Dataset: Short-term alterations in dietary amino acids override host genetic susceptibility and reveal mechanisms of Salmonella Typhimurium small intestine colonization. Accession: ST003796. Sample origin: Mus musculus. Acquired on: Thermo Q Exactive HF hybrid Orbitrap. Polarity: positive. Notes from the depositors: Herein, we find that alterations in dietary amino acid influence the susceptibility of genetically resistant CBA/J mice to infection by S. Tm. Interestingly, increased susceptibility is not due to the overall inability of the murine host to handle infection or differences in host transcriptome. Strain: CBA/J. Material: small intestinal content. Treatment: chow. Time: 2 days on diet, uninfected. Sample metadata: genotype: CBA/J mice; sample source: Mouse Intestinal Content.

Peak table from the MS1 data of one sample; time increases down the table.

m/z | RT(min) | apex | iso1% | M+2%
302.196 | 1.26 | 4.6e5 | - | -
476.285 | 1.27 | 5.1e5 | 24 | -
316.175 | 1.27 | 4.3e5 | - | -
462.269 | 1.27 | 4.3e5 | - | -
564.301 | 1.27 | 4.2e5 | - | -
295.227 | 1.27 | 1.0e6 | - | -
420.259 | 1.27 | 1.0e6 | 24 | -
304.175 | 1.27 | 9.2e5 | 18 | -
494.296 | 1.27 | 8.9e5 | 26 | -
434.238 | 1.27 | 8.8e5 | - | -
450.233 | 1.27 | 5.6e5 | - | -
330.264 | 1.27 | 5.6e5 | - | -
584.328 | 1.27 | 5.6e5 | - | -
195.138 | 1.27 | 5.4e5 | - | -
478.264 | 1.27 | 5.2e5 | - | -
404.228 | 1.27 | 4.8e5 | - | -
420.223 | 1.27 | 4.3e5 | - | -
322.186 | 1.28 | 2.8e6 | 15 | -
522.291 | 1.28 | 7.1e5 | 27 | -
339.053 | 1.28 | 5.8e5 | - | -
306.300 | 1.28 | 2.9e6 | 19 | -
376.196 | 1.28 | 6.7e5 | - | -
367.284 | 1.28 | 6.7e5 | - | -
118.065 | 1.28 | 4.7e5 | - | -
432.259 | 1.28 | 4.5e5 | - | -
502.374 | 1.28 | 4.4e5 | - | -
458.347 | 1.28 | 3.7e5 | - | -
289.274 | 1.29 | 2.9e6 | 19 | -
350.326 | 1.29 | 2.8e6 | 22 | -
482.259 | 1.29 | 2.0e6 | 26 | -
387.180 | 1.29 | 1.7e6 | - | -
95.086 | 1.29 | 1.3e6 | - | -
306.191 | 1.29 | 1.3e6 | 17 | -
396.223 | 1.29 | 1.1e6 | 20 | -
113.060 | 1.29 | 1.0e6 | - | -
432.238 | 1.29 | 9.9e5 | - | -
333.300 | 1.29 | 9.4e5 | 23 | -
508.275 | 1.29 | 7.4e5 | 24 | -
209.154 | 1.29 | 6.7e5 | - | -
566.317 | 1.29 | 6.4e5 | - | -
374.217 | 1.29 | 5.8e5 | - | -
506.296 | 1.29 | 5.2e5 | - | -
568.333 | 1.29 | 4.8e5 | - | -
360.201 | 1.29 | 4.7e5 | - | -
135.117 | 1.29 | 4.2e5 | - | -
467.268 | 1.29 | 3.9e5 | - | -
520.275 | 1.29 | 3.9e5 | - | -
336.311 | 1.29 | 3.9e5 | - | -
179.107 | 1.29 | 3.9e5 | - | -
415.211 | 1.29 | 3.9e5 | - | -
434.275 | 1.29 | 3.8e5 | - | -
404.207 | 1.29 | 2.8e6 | 24 | -
380.228 | 1.29 | 2.2e6 | 19 | -
337.235 | 1.29 | 1.7e6 | - | -
359.290 | 1.29 | 1.0e6 | 24 | -
410.238 | 1.29 | 9.4e5 | - | -
356.279 | 1.29 | 9.2e5 | 26 | -
448.254 | 1.29 | 9.1e5 | - | -
464.249 | 1.29 | 8.8e5 | 23 | -
470.259 | 1.29 | 6.9e5 | - | -
556.296 | 1.29 | 6.6e5 | - | -
158.154 | 1.29 | 5.6e5 | - | -
255.159 | 1.29 | 5.6e5 | - | -
546.400 | 1.29 | 5.3e5 | 32 | -
538.286 | 1.29 | 5.0e5 | - | -
311.221 | 1.29 | 4.6e5 | - | -
318.191 | 1.29 | 3.3e6 | - | -
332.279 | 1.29 | 2.5e6 | 22 | -
360.311 | 1.29 | 2.2e6 | 25 | -
97.065 | 1.29 | 1.8e6 | - | -
111.080 | 1.29 | 1.3e6 | - | -
540.301 | 1.29 | 8.3e5 | - | -
137.096 | 1.29 | 6.4e5 | - | -
81.070 | 1.29 | 5.7e5 | - | -
438.233 | 1.29 | 5.0e5 | - | -
367.012 | 1.29 | 4.5e5 | - | -
424.217 | 1.29 | 3.9e5 | - | -
590.426 | 1.29 | 3.8e5 | - | -
360.238 | 1.29 | 3.8e5 | - | -
524.270 | 1.29 | 3.7e5 | - | -
392.228 | 1.30 | 2.6e6 | 21 | -
466.265 | 1.30 | 1.8e6 | - | -
109.101 | 1.30 | 1.3e6 | - | -
198.185 | 1.30 | 8.4e5 | - | -
293.211 | 1.30 | 6.5e5 | - | -
388.183 | 1.30 | 5.3e5 | - | -
141.091 | 1.30 | 5.2e5 | - | -
332.170 | 1.30 | 4.6e5 | - | -
91.055 | 1.30 | 4.5e5 | - | -
139.075 | 1.30 | 4.4e5 | - | -
243.211 | 1.30 | 4.1e5 | - | -
261.221 | 1.30 | 1.9e6 | 18 | -
229.199 | 1.30 | 4.6e5 | - | -
406.207 | 1.30 | 4.4e5 | - | -
244.154 | 1.30 | 3.9e5 | - | -
478.301 | 1.30 | 3.8e5 | - | -
99.044 | 1.31 | 1.1e6 | - | -
593.276 | 1.31 | 9.8e5 | 38 | -
376.233 | 1.31 | 8.4e5 | - | -
438.270 | 1.31 | 5.9e5 | - | -
599.286 | 1.31 | 5.5e5 | - | -
121.101 | 1.31 | 5.3e5 | - | -
171.102 | 1.31 | 5.0e5 | - | -
319.194 | 1.31 | 5.0e5 | - | -
313.237 | 1.31 | 4.8e5 | - | -
179.143 | 1.31 | 4.4e5 | - | -
484.275 | 1.31 | 3.9e5 | - | -
181.122 | 1.31 | 3.8e5 | - | -
348.201 | 1.31 | 1.1e6 | 16 | -
123.117 | 1.31 | 9.4e5 | - | -
364.233 | 1.31 | 9.0e5 | - | -
155.107 | 1.31 | 8.6e5 | - | -
422.238 | 1.31 | 7.8e5 | - | -
628.194 | 1.31 | 7.4e5 | - | -
528.301 | 1.31 | 5.9e5 | - | -
334.222 | 1.31 | 4.7e5 | - | -
634.452 | 1.31 | 3.9e5 | 38 | -
496.275 | 1.31 | 3.9e5 | - | -
299.249 | 1.31 | 3.7e5 | - | -
228.196 | 1.32 | 3.2e6 | - | -
454.264 | 1.32 | 1.2e6 | - | -
274.165 | 1.32 | 1.1e6 | - | -
390.212 | 1.32 | 7.0e5 | - | -
153.091 | 1.32 | 5.3e5 | - | -
394.243 | 1.32 | 5.0e5 | - | -
524.307 | 1.32 | 4.8e5 | - | -
167.107 | 1.32 | 4.3e5 | - | -
277.216 | 1.32 | 4.0e5 | - | -
346.186 | 1.32 | 3.7e5 | - | -
279.093 | 1.32 | 7.4e5 | 20 | -
332.207 | 1.32 | 4.9e5 | - | -
450.270 | 1.33 | 1.0e6 | - | -
350.181 | 1.33 | 5.0e5 | - | -
293.196 | 1.33 | 4.4e5 | - | -
246.170 | 1.33 | 4.4e5 | - | -
394.207 | 1.33 | 4.3e5 | - | -
607.349 | 1.33 | 1.4e6 | 32 | -
609.271 | 1.33 | 4.8e5 | 43 | -
109.065 | 1.33 | 4.8e5 | - | -
629.195 | 1.33 | 4.0e5 | 49 | -
213.112 | 1.33 | 3.7e5 | - | -
535.270 | 1.33 | 2.1e6 | - | -
368.043 | 1.33 | 8.0e5 | - | -
211.133 | 1.33 | 7.4e5 | - | -
272.149 | 1.33 | 5.1e5 | - | -
320.207 | 1.34 | 7.4e5 | - | -
214.180 | 1.34 | 4.7e5 | - | -
609.365 | 1.34 | 5.5e5 | - | -
260.149 | 1.35 | 9.2e5 | 15 | -
536.274 | 1.35 | 7.5e5 | - | -
320.170 | 1.35 | 5.6e5 | - | -
647.509 | 1.35 | 5.0e5 | - | -
200.165 | 1.35 | 4.3e5 | - | -
381.027 | 1.35 | 3.9e5 | - | -
206.081 | 1.35 | 3.7e5 | - | -
487.291 | 1.36 | 4.9e5 | - | -
563.265 | 1.37 | 1.4e6 | 37 | -
585.271 | 1.37 | 6.5e5 | - | -
255.123 | 1.37 | 6.2e5 | - | -
326.378 | 1.37 | 5.5e5 | 29 | -
387.064 | 1.37 | 4.5e5 | - | -
204.123 | 1.37 | 4.5e5 | - | -
426.233 | 1.37 | 3.7e5 | - | -
278.160 | 1.38 | 2.2e6 | - | -
123.080 | 1.38 | 1.8e6 | - | -
180.102 | 1.38 | 9.9e5 | - | -
352.196 | 1.38 | 8.6e5 | 18 | -
391.284 | 1.38 | 7.5e5 | 28 | -
101.060 | 1.38 | 5.8e5 | - | -
366.212 | 1.38 | 5.2e5 | - | -
243.123 | 1.38 | 3.9e5 | - | -
171.149 | 1.38 | 1.0e6 | 12 | -
115.075 | 1.38 | 9.0e5 | - | -
591.318 | 1.38 | 7.8e5 | - | -
225.189 | 1.38 | 7.2e5 | - | -
252.217 | 1.38 | 6.5e5 | - | -
133.086 | 1.38 | 6.2e5 | - | -
89.060 | 1.38 | 4.8e5 | - | -
151.097 | 1.39 | 1.4e6 | - | -
138.055 | 1.39 | 8.9e5 | - | -
169.086 | 1.39 | 1.5e6 | 13 | -
617.331 | 1.39 | 5.2e5 | 41 | -
249.170 | 1.39 | 4.5e5 | - | -
266.173 | 1.39 | 3.7e5 | - | -
364.196 | 1.40 | 1.2e6 | - | -
460.244 | 1.40 | 7.6e5 | - | -
332.331 | 1.40 | 5.4e5 | 22 | -
336.201 | 1.40 | 2.0e6 | 18 | -
324.202 | 1.40 | 6.1e5 | - | -
331.248 | 1.40 | 5.7e5 | 24 | -
597.355 | 1.40 | 9.1e5 | - | -
338.342 | 1.40 | 7.5e5 | 26 | -
292.175 | 1.40 | 6.5e5 | - | -
230.175 | 1.40 | 5.9e5 | - | -
347.243 | 1.40 | 5.1e5 | 23 | -
304.300 | 1.40 | 4.5e5 | 29 | -
262.165 | 1.41 | 8.3e5 | 14 | -
227.128 | 1.41 | 7.4e5 | 14 | -
212.165 | 1.41 | 6.6e5 | 16 | -
348.274 | 1.41 | 5.8e5 | 19 | -
